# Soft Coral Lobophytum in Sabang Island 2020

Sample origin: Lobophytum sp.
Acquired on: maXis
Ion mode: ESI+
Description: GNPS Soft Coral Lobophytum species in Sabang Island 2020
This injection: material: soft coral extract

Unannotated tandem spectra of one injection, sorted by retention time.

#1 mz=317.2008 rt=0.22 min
strong (>30%): 218.9682 200.9554 182.9449 190.9691 220.9663 162.9742
medium (5-30%): 219.9705 154.9459 201.9575 202.9550 183.9459 258.9487 144.9617 192.9686 191.9719 105.0417 246.9966 156.9417 138.9491 163.9761 133.0757 210.9768

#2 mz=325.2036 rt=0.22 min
strong (>30%): 218.9680 182.9428 200.9565 208.9374 220.9658
medium (5-30%): 190.9705 201.9576 162.0929 210.9339 172.9128 162.9728 154.9448 184.9415 172.9593 190.9294 183.9931 202.9561 191.9713 219.9690 165.9783 209.9376 192.9695

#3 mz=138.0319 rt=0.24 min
strong (>30%): 138.0319 94.0372 92.0212
medium (5-30%): 93.0288 110.0339 78.0040 96.0167 79.0116
weak (<5%): 136.0156 95.0402 125.0226 65.0071 80.0194 67.0222 111.0376 107.0470 120.0195 117.9660

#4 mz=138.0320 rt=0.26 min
strong (>30%): 138.0321 94.0374 92.0215
medium (5-30%): 93.0287 110.0340 78.0039 96.0170 79.0113
weak (<5%): 95.0403 65.0063 80.0186 136.0161 125.0235 110.0092 111.0375 66.0135 107.0468 124.0134 67.0224 119.0111 97.0205 95.0105

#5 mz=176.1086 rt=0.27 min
strong (>30%): 174.0927 114.0654
medium (5-30%): 176.1078 98.0690 127.0392 84.9994 128.0836 83.0431 142.0634 82.0360 117.0298
weak (<5%): 87.0395 115.0681 71.0176 84.0532 71.0292 128.0431 125.0476 153.9944 68.0179 75.0134 144.0706

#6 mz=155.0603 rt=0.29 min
strong (>30%): 109.0501 110.0577 155.0601
medium (5-30%): 95.0325 137.0477 111.0627
weak (<5%): 68.0180 96.0383

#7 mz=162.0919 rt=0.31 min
strong (>30%): 162.0920 144.0583
medium (5-30%): 102.0644 143.0499 117.0447 115.0285 145.0597
weak (<5%): 155.0415 116.0362 91.0258 127.0296 116.0834 101.0325 86.0317 103.0119 142.0408 84.9983 118.0418 128.0240 105.0454 75.0132 129.0395

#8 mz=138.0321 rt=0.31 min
strong (>30%): 138.0321 94.0371 92.0210
medium (5-30%): 93.0294 78.0040 110.0347 96.0166 79.0125 65.0071
weak (<5%): 95.0415 125.0239 111.0356 136.0170 80.0208 120.0188 66.0022 95.0082 122.0003 67.0211 66.9991 108.0170 109.9832

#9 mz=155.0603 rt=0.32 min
strong (>30%): 109.0504 110.0573 155.0598
medium (5-30%): 95.0328 137.0477 111.0631 68.0177
weak (<5%): 128.0376 96.0345 127.0304 138.0521 137.0022 130.0398 72.9066 129.0215 103.0279

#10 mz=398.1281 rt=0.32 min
strong (>30%): 164.0501 162.0344
medium (5-30%): 176.0513 325.1081 146.0379 381.1020 148.0285 123.0563 109.0381 189.0715 165.0502 190.0314 177.0591 135.0571 135.0218
weak (<5%): 396.2327 95.0236 353.0990 147.0216 163.0540 350.1855 121.0412

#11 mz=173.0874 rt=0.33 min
strong (>30%): 144.0583
medium (5-30%): 143.0507 158.0628 145.0617 130.0414 114.0661 128.0261 115.0292 90.8750
weak (<5%): 142.0636 157.0567 131.0464 128.0833 117.0461 142.0435 131.9060 103.0303 173.0878 155.0425 127.0330 129.0436 108.9633

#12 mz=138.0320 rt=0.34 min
strong (>30%): 138.0321 94.0375 92.0212
medium (5-30%): 93.0280 110.0350 96.0165 79.0111 95.0410 78.0039 65.0077
weak (<5%): 136.0160 80.0184 125.0217 97.0216 91.0252 67.0241 104.9979 120.0195 119.0115 106.0043

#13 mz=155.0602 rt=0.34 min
strong (>30%): 109.0501 110.0578 155.0602
medium (5-30%): 95.0321 111.0649 137.0482
weak (<5%): 74.9009 72.9061 96.0361 68.0174 153.0519 96.0165

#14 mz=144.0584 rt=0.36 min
strong (>30%): 144.0583
medium (5-30%): 128.0255 115.0307 117.0347 91.0257 142.0450 103.0268 129.0282 121.9965 137.0029 105.0445 126.0213 77.0078 95.0216 127.0292 62.9498
weak (<5%): 103.9816 130.0363 116.0330 90.0206 102.0230 105.9771

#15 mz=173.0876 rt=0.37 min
strong (>30%): 144.0584
medium (5-30%): 143.0509 158.0631 130.0413 115.0288 157.0552 90.8751 145.0619
weak (<5%): 117.0419 128.0833 155.0406 91.0243 118.0401 127.0379 129.0299 114.0669 87.9862 121.9951 128.0288 131.9069 92.8716 103.0279

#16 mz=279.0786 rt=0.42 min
strong (>30%): 124.0625 204.0262 108.0180 155.9897 186.0145
medium (5-30%): 92.0214 213.0961 279.0793 125.0658 122.0466 123.0542 109.0219
weak (<5%): 95.0327 187.0168 205.0289 107.0331 214.0981 196.0688 156.9923 65.0073 110.0328 125.0468

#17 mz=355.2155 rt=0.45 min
strong (>30%): 355.2155
medium (5-30%): 95.0209 173.0772 169.0804 147.0919 133.0781 335.0414 145.0778 312.1549 119.0591 123.0548 93.0405 159.0955 163.0554 215.1309 161.0760 189.0733 177.0712 165.0713 139.0533 217.1038 137.0708

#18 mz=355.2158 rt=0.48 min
strong (>30%): 355.2170
medium (5-30%): 133.0766 119.0607 169.0819 153.0700 125.0718 145.0792 121.0763 161.0757 139.0532 143.0593 177.0693 167.0841 93.0399 146.0826 241.1081 99.0195 121.0407 353.1858 95.0219 151.0894 117.0429

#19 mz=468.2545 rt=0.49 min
strong (>30%): 422.2466 390.2248 423.2513
medium (5-30%): 362.2258 466.2808 391.2233 468.2494 207.1095 315.1244 332.2150 161.0767 348.2100 267.0598 343.1515 185.0302 241.0711 137.0734 171.0958 217.1001 165.0690 211.0985 203.0892

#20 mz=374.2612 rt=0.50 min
strong (>30%): 374.2604
medium (5-30%): 119.0604 169.0820 356.2563 143.0621 107.0581 311.1859 131.0611 187.0942 161.0757 157.0774 121.0795 189.0733 135.0944 175.0512 155.0622 221.1145 105.0438 177.0703 197.1167
weak (<5%): 149.0759 135.0604

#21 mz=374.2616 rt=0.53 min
strong (>30%): 374.2610
medium (5-30%): 356.2463 311.1912 143.0604 159.0598 145.0784 119.0611 359.1775 131.0623 161.0736 165.0709 107.0595 329.1994 209.1151 175.0905 149.0748 81.0404 133.0789 189.0727 201.1113
weak (<5%): 247.9139 203.0881

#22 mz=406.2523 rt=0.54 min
strong (>30%): 404.2372 406.2537 161.0759 404.2706 157.0801 169.0810 119.0629 149.0771 360.2055 135.0568 131.0614 177.0691 175.0596 189.0710 163.0911 121.0793 361.2240 121.0398
medium (5-30%): 187.0934 123.0195 271.1208 215.0465

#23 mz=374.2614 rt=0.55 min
strong (>30%): 374.2619
medium (5-30%): 311.1884 107.0599 143.0636 356.2520 201.1063 157.0804 175.0540 105.0439 175.0926 189.0706 145.0773 359.1776 169.0810 58.0332 109.0749 253.1445 203.0900 183.0977 185.0752 81.0409 119.0611

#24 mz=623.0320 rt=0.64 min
strong (>30%): 623.0322 540.0038
medium (5-30%): 477.9852 558.0145 475.9909 393.9636 455.9837 413.9702 415.9662 331.9440 541.0066 351.9511 457.9794
weak (<5%): 289.9333

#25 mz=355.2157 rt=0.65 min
strong (>30%): 355.2179
medium (5-30%): 171.0985 159.0580 161.0737 153.0688 105.0427 149.0749 193.1061 91.0261 135.0578 107.0581 145.0793 131.0624
weak (<5%): 93.0410 165.0689 135.0938 81.0412 157.0782 151.0554 123.0606 133.0778 152.0616

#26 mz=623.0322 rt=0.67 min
strong (>30%): 623.0323 540.0050 477.9859
medium (5-30%): 558.0147 475.9897 393.9646 455.9829 413.9698 541.0070 331.9429 415.9672 457.9799 289.9315
weak (<5%): 351.9516 478.9846 353.9463

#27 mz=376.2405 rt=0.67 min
strong (>30%): 376.2384 133.0785 119.0611 109.0395 171.0972 161.0748 107.0589 159.0965 105.0431 163.0546 121.0760 159.0583
medium (5-30%): 157.0806 135.0562 149.0751 173.0760 183.0987 317.1205 143.0628 189.0727 199.0962 131.0626

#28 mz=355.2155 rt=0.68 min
strong (>30%): 355.2153
medium (5-30%): 151.0510 135.0582 147.0585 145.0770 119.0603 175.0915 193.1042 93.0402 129.0475
weak (<5%): 95.0569 105.0420 261.1034 133.0796 79.0225 153.0692 195.0960 245.1392 123.0560 165.0704 185.1085 97.0362

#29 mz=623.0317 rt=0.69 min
strong (>30%): 623.0315 540.0044
medium (5-30%): 477.9855 558.0150 475.9896 393.9642 455.9835 415.9670 413.9727 331.9445 541.0071 289.9317
weak (<5%): 351.9496 457.9782

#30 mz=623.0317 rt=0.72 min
strong (>30%): 623.0315 540.0035
medium (5-30%): 477.9854 558.0155 475.9901 455.9827 393.9637 413.9716 541.0063 415.9656 331.9443 351.9512
weak (<5%): 457.9777 373.9576

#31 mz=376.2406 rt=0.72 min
strong (>30%): 376.2410
medium (5-30%): 133.0784 157.0805 131.0613 107.0607 145.0808 159.0956 209.1165 93.0424 143.0627 169.0809 121.0761 147.0942 183.0976 358.2264 105.0426 151.0902 317.1277 211.0931 119.0603 159.0594 151.0539

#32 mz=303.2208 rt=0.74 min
strong (>30%): 163.0912 107.0588 145.0787 133.0783 105.0435 119.0609 175.0924 121.0764 159.0962 109.0388 161.0754 93.0415 95.0212 157.0798 161.1112 285.2075 81.0405 143.0633 303.2214 147.0943 171.0977 135.0934

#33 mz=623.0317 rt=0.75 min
strong (>30%): 623.0313 540.0040
medium (5-30%): 477.9848 558.0151 475.9892 393.9637 455.9813 413.9723 415.9661 541.0063 331.9429 351.9518
weak (<5%): 457.9808 289.9327 269.9232 373.9553 353.9475 333.9388

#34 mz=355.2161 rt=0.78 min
strong (>30%): 355.2145
medium (5-30%): 151.0553 161.0731 139.0525 163.0912 95.0204 159.0620 173.0762 145.0782
weak (<5%): 133.0800 181.0832 157.0830 159.0937 95.0579 147.0578 171.0946 191.0635 93.0422 247.1560 160.1016 109.0743 121.0405

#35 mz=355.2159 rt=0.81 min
strong (>30%): 355.2147
medium (5-30%): 105.0436 161.0740 151.0538 91.0270 145.0791 123.0572 163.0902 159.0959 195.0971 81.0413 146.0897 232.9114 133.0759 119.0608 177.1048 163.0520
weak (<5%): 121.0747 165.0708 157.0797 117.0433 189.0330

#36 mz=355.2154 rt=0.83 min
strong (>30%): 355.2156
medium (5-30%): 145.0782 171.0968 317.1651 109.0386 98.0344 188.0992
weak (<5%): 119.0670 121.0789 175.0964 128.0064 213.0261 149.0759 149.0392 95.0188 93.0422 331.1834 147.0576 163.0571 95.0563 131.0645 173.0751

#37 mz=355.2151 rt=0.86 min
strong (>30%): 355.2165
medium (5-30%): 147.0956 107.0585
weak (<5%): 81.0414 91.0265 175.0584 353.1653 149.1102 143.0607 149.0747 201.1101 119.0620 133.0791 145.0796 175.0891 177.0024 180.0815 135.0565 142.0545 137.1099 195.0967 121.0395

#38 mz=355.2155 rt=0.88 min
strong (>30%): 355.2158
medium (5-30%): 131.0628 95.0610 145.0782
weak (<5%): 187.0877 135.0552 107.0589 109.0389 199.0975 163.0923 353.1858 137.0360 151.0574 165.0768 119.0615 133.0759 210.1252 123.0561 339.1860 121.0784 125.0293 139.0513

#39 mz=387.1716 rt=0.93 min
strong (>30%): 387.1725 341.1267 329.1263 341.1671 257.0626
medium (5-30%): 355.1396 357.1638 371.1757 359.1815 385.1510 325.2023 343.1432 385.2286 131.0607 157.0817 301.1281 315.1465 145.0795 327.1452 175.0897 188.0252 258.0715

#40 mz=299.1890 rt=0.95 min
strong (>30%): 119.0613 105.0434 147.0935 145.0792 121.0766 133.0782 107.0584 131.0618 173.0766 175.0901 159.0968 163.0916 143.0627 91.0259 149.0743 157.0809 147.0594 93.0417 135.0931 169.0809 159.0579 197.1145

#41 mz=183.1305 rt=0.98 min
strong (>30%): 72.0499
medium (5-30%): 113.9397 97.9411 72.9066 176.9627 84.9303 140.9347 158.9539
weak (<5%): 122.9853 159.0145 154.0891 143.0641 131.9508 116.9113 141.0451 114.9210

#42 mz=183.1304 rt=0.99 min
strong (>30%): 72.0500
medium (5-30%): 97.9406 113.9384 176.9601 118.9156 72.9071 131.9496 140.9344 93.0409 100.9074 84.9300 141.0458
weak (<5%): 134.9877 122.9267 115.0257 95.0567 155.0657 123.0534

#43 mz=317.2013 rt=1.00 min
strong (>30%): 161.0745 145.0796 105.0437 133.0779 159.0957 107.0591 119.0610 157.0800 147.0953 173.1130 143.0643 121.0760 149.0735 131.0617 135.0573 171.0965 169.0819 161.1115 175.0933 135.0928 183.0976 93.0426

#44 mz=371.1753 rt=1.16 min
strong (>30%): 371.1744
medium (5-30%): 369.1599 151.0533 157.0816 189.0839 95.0575 167.0836 107.0592 165.0717 177.0707 315.1451 369.2262 133.0748 203.0871 369.1982 105.0428 99.0190 129.0439 158.0855 119.0567 185.0780 205.1035

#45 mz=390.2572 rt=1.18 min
strong (>30%): 390.2579 343.1417 371.1787 165.0710 131.0625 388.1733 341.1642 137.0734 177.0740 105.0435 163.0551 109.0374 275.1114 357.1603 107.0597 287.1121 345.1933 145.0780 359.1722 289.1284 388.2442 157.0800

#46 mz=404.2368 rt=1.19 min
strong (>30%): 358.2299
medium (5-30%): 359.2332 346.2298 105.0433 369.1587 193.0897 207.1031 360.2391
weak (<5%): 206.1005 183.0996 330.2325 149.0748 161.0761 371.1755 231.0852 165.0682 404.2383 151.0520 143.0649 374.2324 119.0616 373.2512

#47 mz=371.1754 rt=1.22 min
strong (>30%): 371.1761
medium (5-30%): 369.1596 369.1933 159.0957 331.9501 95.0591 133.0781 189.1052 313.1333 313.9444 135.0585 353.1656 185.1105 247.9229 119.0602 151.0981 340.1723 137.0722 203.0866 341.1575 107.0210 185.0796

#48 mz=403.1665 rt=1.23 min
strong (>30%): 369.1594 370.1653
medium (5-30%): 358.2296 403.1654 401.1845 329.1257 257.0634 371.1675 163.0533 173.0766 119.0599 175.0934 357.1703 373.1967 107.0587 149.0350 315.1559 93.0412 157.0779 331.1403 175.0564 201.0724

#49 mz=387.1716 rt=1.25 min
strong (>30%): 387.1715
medium (5-30%): 359.1787 341.1685 352.2417 327.1451 325.2037 343.1406 369.1569 353.2385 384.2662 385.1557 355.1460 315.1448 275.1116 313.1300 339.1454 357.1641 161.0739 371.1796 135.0572 189.1094 107.0571

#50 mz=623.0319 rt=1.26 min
strong (>30%): 623.0315 540.0039
medium (5-30%): 477.9851 558.0154 475.9897 393.9626 455.9822 415.9674 413.9723 541.0051 331.9459 351.9511
weak (<5%): 457.9807 289.9340

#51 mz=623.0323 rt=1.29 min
strong (>30%): 623.0320 540.0043 477.9850
medium (5-30%): 558.0153 393.9641 475.9895 455.9824 415.9648 413.9708 331.9445 541.0075 351.9512
weak (<5%): 457.9774 289.9321 333.9402

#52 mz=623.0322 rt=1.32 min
strong (>30%): 623.0313 540.0036 477.9853
medium (5-30%): 558.0146 393.9644 475.9908 455.9836 413.9715 415.9672 541.0081 331.9444 351.9500 289.9305
weak (<5%): 478.9818 291.1442 457.9756 353.9491 329.9485

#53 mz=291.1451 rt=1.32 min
strong (>30%): 291.1446
medium (5-30%): 145.0784 121.0782 131.0621 159.0966 133.0792 183.0970 149.1116 107.0621 149.0738 142.0527
weak (<5%): 155.0649 119.0630 206.9112 147.0928 111.0527 175.1302 196.1040 289.1276 217.1033 163.0935 95.0202

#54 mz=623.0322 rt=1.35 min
strong (>30%): 623.0322 540.0028 477.9849
medium (5-30%): 558.0145 393.9638 475.9901 455.9830 415.9663 413.9711 541.0063 331.9441 351.9507
weak (<5%): 457.9788 289.9315 353.9474 269.9246 333.9385 395.9604 373.9594

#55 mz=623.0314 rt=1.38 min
strong (>30%): 623.0320 540.0040
medium (5-30%): 477.9861 558.0153 475.9900 393.9633 455.9839 415.9659 413.9710 541.0074 331.9437 351.9504
weak (<5%): 289.9315 457.9794 559.0191

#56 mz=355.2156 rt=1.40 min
strong (>30%): 355.2155
medium (5-30%): 161.0769 105.0428 123.0562 157.0821
weak (<5%): 95.0552 169.0750 299.1483 173.1109 181.1054 119.0622 151.0544 133.0773 145.0808 159.0964 135.0630 147.0949 121.0765 171.0927 195.0880 339.1843 109.0446

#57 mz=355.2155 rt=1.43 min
strong (>30%): 355.2150
medium (5-30%): 145.0808 153.0707 105.0426
weak (<5%): 107.0598 144.0663 151.0548 159.0574 119.0589 165.0672 183.0974 180.0781 161.1093 297.1409 125.0730 81.0398 147.0919 198.0845 235.1208 169.0387 95.0569 171.0634

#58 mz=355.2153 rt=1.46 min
strong (>30%): 355.2158
medium (5-30%): 353.1612 173.1123 107.0590 185.1156
weak (<5%): 121.0752 161.0725 163.0525 136.0636 133.0802 157.0799 85.0372 161.1162 159.0603 217.0569 197.1210 198.1203 79.0261 108.0617 154.0743 187.1278 131.0633

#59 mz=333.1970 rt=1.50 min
strong (>30%): 161.0755 119.0601 133.0775 105.0436 147.0959 107.0594 135.0934 161.1101 149.0739 121.0766 145.0791
medium (5-30%): 143.0621 157.0786 131.0620 151.0550 159.0954 123.0560 109.0387 95.0582 147.0588 151.0901 135.0567

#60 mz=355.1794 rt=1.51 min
strong (>30%): 355.1805
medium (5-30%): 135.0936 117.0435 173.1108 143.0625 123.0540 147.0936 145.0781 159.0972 169.0795 153.0706 119.0619 95.0575 353.1557 182.0892 107.0565 223.0970 336.2031 184.0764 189.1065 105.0438 170.0905

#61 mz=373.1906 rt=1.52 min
strong (>30%): 373.1896 371.1755
medium (5-30%): 371.1360 327.1451 145.0774 341.1611 133.0785 329.1980 157.0810 147.0950 177.0688 165.0689 107.0621 257.0977 313.1289 119.0595 355.1750 333.9402 328.1500 175.1279 317.1233 275.1105

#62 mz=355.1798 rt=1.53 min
strong (>30%): 355.1792
medium (5-30%): 133.0781 147.0975 119.0594 157.0775 159.1006 105.0432 135.0561 109.0382 81.0404 341.1606
weak (<5%): 95.0212 235.0454 189.0884 174.1184 145.0769 135.0950 93.0418 147.0568 149.0760 111.0193 143.0644

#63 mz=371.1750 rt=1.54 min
strong (>30%): 371.1735
medium (5-30%): 369.1925 369.1599 171.0979 105.0428 355.1801 119.0621 133.0772 185.0818 169.0784 93.0409 327.1870 343.1789 123.0574 329.1660 341.1635 187.0940 135.0578 189.1084 162.0776 297.9871 107.0603
